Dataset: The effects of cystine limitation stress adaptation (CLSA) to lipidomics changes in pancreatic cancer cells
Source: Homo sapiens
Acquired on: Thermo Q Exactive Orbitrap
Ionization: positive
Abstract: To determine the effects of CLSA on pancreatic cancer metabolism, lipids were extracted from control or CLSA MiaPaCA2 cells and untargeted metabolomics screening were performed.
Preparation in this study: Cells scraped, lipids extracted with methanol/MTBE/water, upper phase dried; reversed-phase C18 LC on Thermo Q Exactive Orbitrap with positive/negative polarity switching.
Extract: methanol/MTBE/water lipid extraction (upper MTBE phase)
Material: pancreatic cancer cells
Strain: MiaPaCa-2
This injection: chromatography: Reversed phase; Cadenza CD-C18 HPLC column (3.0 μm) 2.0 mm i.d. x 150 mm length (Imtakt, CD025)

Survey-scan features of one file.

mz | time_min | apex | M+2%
352.1964 | 10.70 | 8.1e5 | -
510.2909 | 10.70 | 7.0e5 | -
552.3378 | 10.70 | 6.6e5 | -
482.2599 | 10.70 | 5.7e5 | -
480.2804 | 10.70 | 5.2e5 | -
364.2568 | 10.70 | 5.2e5 | -
321.2101 | 10.70 | 4.3e5 | -
606.3846 | 10.70 | 4.1e5 | -
311.1464 | 10.70 | 3.8e5 | -
304.2119 | 10.75 | 1.9e6 | -
536.3434 | 10.75 | 1.6e6 | -
550.3587 | 10.75 | 7.0e5 | -
586.3895 | 10.75 | 5.1e5 | -
358.3314 | 10.75 | 3.3e5 | -
492.3170 | 10.80 | 1.9e6 | -
450.3066 | 10.80 | 9.7e5 | -
422.3111 | 10.80 | 4.2e5 | -
418.3164 | 10.80 | 4.0e5 | -
195.1227 | 10.80 | 3.3e5 | -
188.2284 | 10.80 | 3.3e5 | -
362.1805 | 10.80 | 3.3e5 | -
462.3063 | 10.85 | 4.8e6 | -
406.2801 | 10.85 | 4.6e6 | -
374.2538 | 10.85 | 4.0e6 | -
392.2644 | 10.85 | 2.4e6 | -
376.2694 | 10.85 | 2.4e6 | -
476.3221 | 10.85 | 2.2e6 | -
318.2275 | 10.85 | 1.7e6 | -
422.2752 | 10.85 | 1.6e6 | -
400.2695 | 10.85 | 1.3e6 | -
404.3009 | 10.85 | 1.1e6 | -
322.2224 | 10.85 | 1.1e6 | -
522.3275 | 10.85 | 1.0e6 | -
480.3173 | 10.85 | 9.9e5 | -
336.2379 | 10.85 | 9.8e5 | -
534.3276 | 10.85 | 7.6e5 | -
230.2114 | 10.85 | 7.5e5 | -
532.3482 | 10.85 | 7.3e5 | -
384.2744 | 10.85 | 6.8e5 | -
173.2094 | 10.85 | 6.5e5 | -
465.3253 | 10.85 | 6.3e5 | -
344.2794 | 10.85 | 5.8e5 | -
306.2273 | 10.85 | 5.7e5 | -
216.1958 | 10.85 | 5.5e5 | -
171.1572 | 10.85 | 4.7e5 | -
578.3898 | 10.85 | 4.5e5 | -
564.3375 | 10.85 | 4.5e5 | -
444.3319 | 10.85 | 4.0e5 | -
580.3688 | 10.85 | 3.7e5 | -
442.3165 | 10.85 | 3.7e5 | -
227.2481 | 10.85 | 3.6e5 | -
608.3639 | 10.85 | 3.4e5 | -
269.1380 | 10.85 | 3.4e5 | -
362.2537 | 10.89 | 4.2e6 | -
402.2852 | 10.89 | 3.1e6 | -
348.2381 | 10.89 | 3.0e6 | -
448.2907 | 10.89 | 3.0e6 | -
432.2958 | 10.89 | 2.9e6 | -
388.2694 | 10.89 | 2.8e6 | -
390.2487 | 10.89 | 2.8e6 | -
378.2486 | 10.89 | 2.4e6 | -
344.2432 | 10.89 | 2.2e6 | -
332.2431 | 10.89 | 2.2e6 | -
334.2223 | 10.89 | 1.8e6 | -
520.3485 | 10.89 | 1.7e6 | -
274.2011 | 10.89 | 1.4e6 | -
308.2067 | 10.89 | 1.2e6 | -
272.1855 | 10.89 | 8.1e5 | -
588.5018 | 10.89 | 6.9e5 | -
334.2586 | 10.89 | 5.8e5 | -
594.3842 | 10.89 | 4.7e5 | -
216.1594 | 10.89 | 4.6e5 | -
510.3272 | 10.89 | 4.3e5 | -
305.2153 | 10.89 | 4.2e5 | -
474.3423 | 10.89 | 4.1e5 | -
181.1700 | 10.89 | 3.8e5 | -
564.3742 | 10.89 | 3.8e5 | -
359.2621 | 10.89 | 3.6e5 | -
574.3583 | 10.89 | 3.5e5 | -
378.3000 | 10.89 | 3.4e5 | -
294.1917 | 10.89 | 3.3e5 | -
184.1697 | 10.94 | 2.7e6 | -
212.2009 | 10.94 | 1.4e6 | -
166.1227 | 10.94 | 6.3e5 | -
277.1799 | 10.94 | 5.4e5 | -
197.2012 | 10.94 | 4.6e5 | -
169.1699 | 10.94 | 4.5e5 | -
574.4859 | 10.94 | 3.2e5 | -
411.4307 | 10.97 | 1.9e6 | -
487.3819 | 10.97 | 1.2e6 | -
397.4152 | 10.97 | 7.6e5 | -
420.3319 | 10.97 | 6.1e5 | -
234.1336 | 10.99 | 1.2e6 | -
310.3103 | 11.04 | 5.6e6 | -
495.4143 | 11.04 | 1.7e6 | -
883.6839 | 11.07 | 3.3e6 | -
429.2398 | 11.09 | 4.3e6 | -
435.3214 | 11.09 | 2.2e6 | -
318.3927 | 11.09 | 8.6e5 | -
251.1852 | 11.09 | 8.0e5 | -
